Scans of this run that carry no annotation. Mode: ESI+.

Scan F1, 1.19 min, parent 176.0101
116.0050; 1000
106.9994; 573
146.0057; 558
136.9998; 517
97.9936; 417
156.9609; 365
101.0027; 364
100.0723; 277
157.9616; 161
138.9495; 134
137.0184; 117
137.0603; 110
122.0009; 106
120.0020; 102
108.9967; 99
137.9986; 99
117.0108; 98
138.9962; 94
107.9938; 93
133.9788; 91
125.0089; 87
134.9828; 85

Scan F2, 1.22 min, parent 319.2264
162.9734; 1000
240.9876; 717
180.9820; 425
204.0017; 122
319.2225; 105
176.0151; 104
242.9813; 100
146.0095; 97
243.9780; 94
167.9840; 86
240.9250; 86
163.9805; 85
283.0209; 85
297.2207; 81
122.9723; 76
116.9690; 75
282.0172; 73
137.0043; 72
164.9758; 69
241.9898; 67
200.9967; 66
197.9692; 54

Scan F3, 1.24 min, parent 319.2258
162.9717; 1000
180.9821; 401
240.9872; 401
203.9977; 174
164.9702; 154
198.9982; 149
242.9780; 149
319.2275; 149
204.7642; 116
259.0016; 113
163.0040; 104
258.9617; 99
245.0454; 96
311.1709; 93
282.0081; 83
64.9449; 81
257.2415; 81
163.9763; 79
181.9862; 78
241.9906; 78
142.1252; 76
195.0060; 70

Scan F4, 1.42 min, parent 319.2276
162.9722; 1000
240.9848; 935
180.9839; 404
163.9694; 205
242.9823; 199
241.9919; 136
317.1680; 127
258.9942; 106
238.9769; 103
317.2194; 91
275.9867; 87
204.9608; 86
200.9007; 77
142.1252; 71
149.0579; 71
179.9608; 71
164.9768; 69
223.0344; 69
153.0450; 68
135.9789; 66
181.9902; 66
182.9798; 66

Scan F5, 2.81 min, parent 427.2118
427.2074; 1000
425.1906; 178
164.0721; 147
235.1256; 75
368.1703; 72
407.1823; 70
146.0629; 64
263.1548; 56
408.1901; 55
147.0459; 53
409.2013; 51
386.1834; 51
205.1650; 43
171.1152; 43
350.1699; 41
366.1445; 38
153.0590; 38
137.0434; 37
293.1345; 36
411.2050; 36
390.1807; 35
391.2015; 34

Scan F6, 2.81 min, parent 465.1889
465.1827; 1000
202.0491; 189
424.1547; 99
212.1410; 58
326.1982; 54
213.1436; 44
275.0553; 43
463.1696; 42
380.6681; 39
179.1342; 34
204.0481; 34
298.1549; 33
171.1147; 32
186.0203; 32
407.1903; 32
304.2098; 31
265.0896; 30
311.0939; 30
279.1969; 30
322.0572; 30
462.1948; 30
351.1417; 29

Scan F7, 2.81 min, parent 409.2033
409.1985; 1000
407.1978; 232
393.2212; 172
391.1836; 167
278.1171; 149
393.1815; 148
392.2105; 132
375.2047; 127
191.1553; 124
148.0761; 115
347.2146; 114
373.1953; 103
131.0508; 99
361.1516; 99
377.2090; 99
279.1490; 97
192.0936; 92
273.1507; 92
259.1299; 88
217.8251; 82
372.1960; 82
277.1378; 81

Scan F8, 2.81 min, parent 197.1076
197.1066; 1000
188.1005; 109
160.0699; 103
179.1067; 95
133.1036; 69
123.1107; 62
174.9699; 60
123.0231; 59
168.0846; 56
134.1010; 54
161.0585; 54
166.0498; 47
162.0730; 46
178.9490; 44
158.1043; 43
168.9270; 42
157.0400; 42
137.0681; 41
99.0239; 40
123.0465; 40
126.0437; 40
135.0453; 40

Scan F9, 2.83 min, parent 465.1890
465.1843; 1000
202.0490; 96
351.1347; 59
326.1877; 53
264.1410; 50
212.1409; 41
463.1718; 40
463.2091; 35
225.1294; 27
144.0777; 20
127.0782; 19
406.1527; 19
402.9363; 18
352.1198; 18
371.1332; 18
150.0146; 18
394.4518; 18
385.0900; 17
411.2810; 17
424.1619; 17
149.0556; 17
188.1474; 17

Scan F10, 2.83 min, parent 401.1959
304.2095; 1000
305.2097; 163
168.0809; 132
306.2088; 84
225.1224; 77
384.1680; 69
236.1460; 68
190.1587; 60
223.1297; 47
381.1420; 46
398.2063; 46
399.1061; 46
309.1592; 45
363.1742; 43
392.1768; 43
177.1075; 41
285.0437; 40
274.9893; 39
363.1439; 39
177.0572; 38
208.1245; 38
275.9175; 38

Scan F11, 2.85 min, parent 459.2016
459.1978; 1000
302.1924; 174
221.1617; 145
457.1187; 116
456.2550; 104
361.2289; 102
377.2285; 101
400.1594; 94
457.2548; 94
320.2065; 82
457.1848; 80
180.1356; 78
295.1923; 70
206.1538; 67
236.1468; 67
335.2185; 65
105.0682; 64
168.0784; 62
443.1323; 62
252.1439; 61
294.1869; 61
186.1236; 57

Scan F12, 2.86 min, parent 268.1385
268.1357; 1000
168.0848; 110
154.9991; 92
242.0701; 84
250.2323; 81
250.1320; 80
257.1365; 78
260.0907; 78
140.0545; 76
247.1001; 76
100.0219; 75
128.0493; 75
137.0115; 72
152.0276; 72
241.0894; 72
187.9973; 71
206.1224; 71
259.0871; 71
175.1202; 70
250.0833; 70
250.9916; 70
266.1412; 70

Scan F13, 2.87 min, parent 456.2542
456.2480; 1000
302.1944; 880
295.1438; 560
320.2032; 553
221.1636; 546
300.0501; 468
438.2473; 454
226.1232; 444
128.0175; 382
198.1312; 362
267.1554; 358
114.0345; 341
294.1859; 334
206.1489; 321
439.1670; 321
175.0739; 307
303.1371; 294
171.1153; 283
205.1709; 283
210.0701; 270
377.2290; 270
302.0486; 266

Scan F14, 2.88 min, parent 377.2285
377.2251; 1000
375.2091; 184
205.1035; 143
336.2000; 121
375.1544; 119
127.0603; 112
114.0897; 109
300.2763; 107
91.0541; 104
106.0764; 104
203.1131; 103
227.0234; 103
165.9909; 96
282.1044; 96
114.0621; 94
260.0588; 94
128.9879; 93
145.1026; 91
152.9837; 91
160.9879; 91
213.9184; 91
331.1333; 91

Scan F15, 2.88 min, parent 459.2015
459.1970; 1000
302.1930; 437
377.2249; 364
320.2050; 313
456.2482; 312
295.1464; 226
457.2581; 210
457.1960; 184
221.1617; 172
439.2142; 172
303.2001; 163
413.2063; 161
168.0822; 158
206.1746; 157
304.2075; 157
442.1943; 147
321.2129; 142
378.2303; 141
297.1368; 138
303.1379; 138
261.1381; 136
198.1319; 125

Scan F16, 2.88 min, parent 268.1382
259.0883; 1000
131.9707; 614
223.0652; 413
209.1012; 397
206.0995; 364
135.0107; 359
250.0874; 359
249.1158; 353
266.0679; 353
177.9508; 348
228.0742; 342
189.0302; 337
187.9946; 326
142.0638; 321
202.0310; 321
216.0575; 315
187.0216; 310
195.9304; 293
257.1237; 293
263.1544; 293
100.0210; 283
153.0920; 283

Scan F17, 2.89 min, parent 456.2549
456.2496; 1000
239.1569; 429
302.1959; 385
320.2016; 340
295.1451; 337
198.1304; 283
221.1620; 241
312.1569; 202
162.1212; 195
226.1266; 195
168.0888; 192
159.0754; 190
302.0450; 190
128.0600; 187
377.2240; 187
267.1563; 180
300.0475; 173
203.1499; 167
140.0521; 165
407.1823; 160
391.1998; 150
438.2461; 148

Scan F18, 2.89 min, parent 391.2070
377.2263; 1000
391.2038; 185
375.2090; 181
373.1995; 121
114.0898; 120
376.2124; 94
139.0575; 82
168.0874; 80
389.2039; 75
219.1431; 73
389.2565; 73
261.1509; 68
371.1813; 65
272.0401; 62
275.0950; 58
125.0491; 57
219.0483; 56
121.9878; 54
198.1066; 54
161.0939; 52
221.1630; 52
176.0523; 51

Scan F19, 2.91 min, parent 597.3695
178.1221; 1000
580.3406; 632
597.3635; 505
467.2578; 435
581.3375; 321
179.1292; 222
196.1330; 185
374.2406; 178
468.2631; 140
164.1038; 125
197.1658; 104
244.1312; 102
375.2387; 90
460.4122; 88
143.0927; 86
582.3276; 84
338.9715; 82
545.6307; 79
148.0770; 77
462.5071; 77
524.2221; 76
580.4254; 76

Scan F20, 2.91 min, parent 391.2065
377.2258; 1000
375.2063; 127
391.2065; 102
189.1252; 57
262.1425; 56
219.1500; 55
149.0226; 54
259.1252; 49
336.1920; 41
223.1121; 40
171.1154; 39
334.1765; 39
114.0917; 36
389.1875; 35
147.1139; 34
161.1295; 34
352.1636; 34
222.1301; 32
234.1535; 30
134.0272; 29
376.1421; 28
168.0856; 27

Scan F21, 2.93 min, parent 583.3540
566.3224; 1000
164.1067; 985
453.2387; 618
567.3259; 393
454.2393; 245
583.3463; 215
340.1542; 204
374.2453; 194
196.1325; 159
165.1101; 110
244.1315; 95
192.0990; 90
216.1386; 79
455.2421; 79
262.1464; 74
568.3320; 64
425.2433; 54
121.0637; 53
149.0906; 50
178.1225; 49
131.0468; 48
581.2762; 44

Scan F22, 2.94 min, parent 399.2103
378.2278; 1000
379.2242; 687
310.1832; 330
336.1986; 181
115.0942; 174
168.0813; 169
397.2148; 163
294.1843; 161
338.1843; 140
276.1822; 127
377.2231; 126
380.2222; 126
397.1830; 124
224.1120; 110
303.2151; 110
137.0977; 107
285.1513; 105
319.1635; 105
369.1001; 104
150.0024; 101
177.0466; 101
349.1273; 99

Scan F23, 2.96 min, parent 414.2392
414.2372; 1000
412.1952; 442
411.1926; 274
278.1389; 181
393.1883; 169
280.1356; 150
155.0808; 128
335.8058; 91
118.0717; 90
378.7097; 88
348.2316; 86
164.1498; 84
230.9114; 84
129.0399; 82
219.1078; 82
228.0652; 82
261.1284; 82
398.1564; 79
308.2046; 77
327.1888; 77
146.0650; 75
174.0720; 75

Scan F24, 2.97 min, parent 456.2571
456.2517; 1000
295.1472; 422
267.1512; 199
239.1568; 192
438.2406; 191
198.1306; 158
285.1649; 91
296.1497; 89
186.0944; 76
240.1591; 74
439.2390; 69
140.0516; 68
313.1586; 61
197.1083; 59
100.1103; 53
297.1440; 53
454.1893; 40
196.1023; 38
145.1044; 35
251.1559; 35
428.2511; 34
162.1099; 34

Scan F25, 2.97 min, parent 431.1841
431.1815; 1000
429.2072; 185
225.1229; 164
428.2191; 76
267.0374; 65
425.6608; 60
296.1445; 57
394.1971; 57
413.1924; 57
329.0923; 54
184.0719; 50
214.0843; 50
414.2855; 50
133.0842; 49
400.2122; 48
236.1427; 48
352.1684; 48
366.2187; 48
379.6902; 48
141.0620; 47
367.1671; 47
391.2328; 47

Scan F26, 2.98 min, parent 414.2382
414.2356; 1000
411.1974; 576
412.1930; 429
266.1873; 207
393.1833; 131
279.1354; 109
331.8452; 96
217.0826; 91
150.1337; 90
291.1616; 90
260.1227; 84
316.1436; 82
207.0921; 80
100.0198; 79
144.0916; 79
149.0945; 79
114.0600; 77
361.1857; 77
157.0924; 76
189.0466; 76
229.0822; 76
114.0157; 75

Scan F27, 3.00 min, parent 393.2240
393.2204; 1000
377.2236; 799
334.1822; 251
378.2257; 207
262.1436; 179
391.1939; 105
335.1888; 84
130.0843; 79
223.1147; 72
375.2065; 67
281.1672; 62
171.1138; 56
191.1514; 55
359.2161; 55
143.0862; 50
168.0818; 50
189.1280; 49
147.1157; 48
174.1289; 48
264.1418; 46
376.2188; 44
234.1469; 42

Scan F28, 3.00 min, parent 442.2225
442.2178; 1000
263.1569; 828
440.2281; 266
280.1721; 242
304.2090; 241
439.2274; 236
409.1948; 217
236.1380; 196
205.1669; 179
424.1552; 157
172.1174; 152
140.0528; 151
425.1996; 148
264.1613; 135
120.0741; 132
424.1813; 129
350.1520; 121
278.1935; 109
283.0311; 106
382.1551; 106
167.0696; 104
423.1771; 104

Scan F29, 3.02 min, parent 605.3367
605.3313; 1000
414.2326; 184
374.2498; 152
266.1797; 143
240.1309; 138
236.1491; 116
602.3519; 116
235.1407; 109
318.1898; 107
329.1680; 102
225.1260; 95
416.2361; 83
415.2310; 80
569.2841; 78
261.1701; 74
602.1908; 74
418.0328; 73
397.2208; 71
285.1376; 70
603.3510; 70
180.0947; 69
279.2034; 69

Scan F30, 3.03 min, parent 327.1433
327.1408; 1000
213.0706; 232
285.2718; 188
308.1767; 161
223.0876; 138
325.2186; 138
325.2689; 135
284.1471; 115
325.1611; 110
167.0541; 109
155.0956; 106
220.9617; 106
236.1272; 104
318.1401; 104
95.0869; 101
105.0681; 99
301.1107; 99
317.1469; 96
211.1415; 94
269.1099; 94
291.1920; 94
133.0910; 93

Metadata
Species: Cyanobacteria
Instrument: maXis
Preparation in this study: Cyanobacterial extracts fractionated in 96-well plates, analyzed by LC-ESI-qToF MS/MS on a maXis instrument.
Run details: method: LC-ESI-qToF MS/MS, maXis
Title: Cyanobacteria
Repository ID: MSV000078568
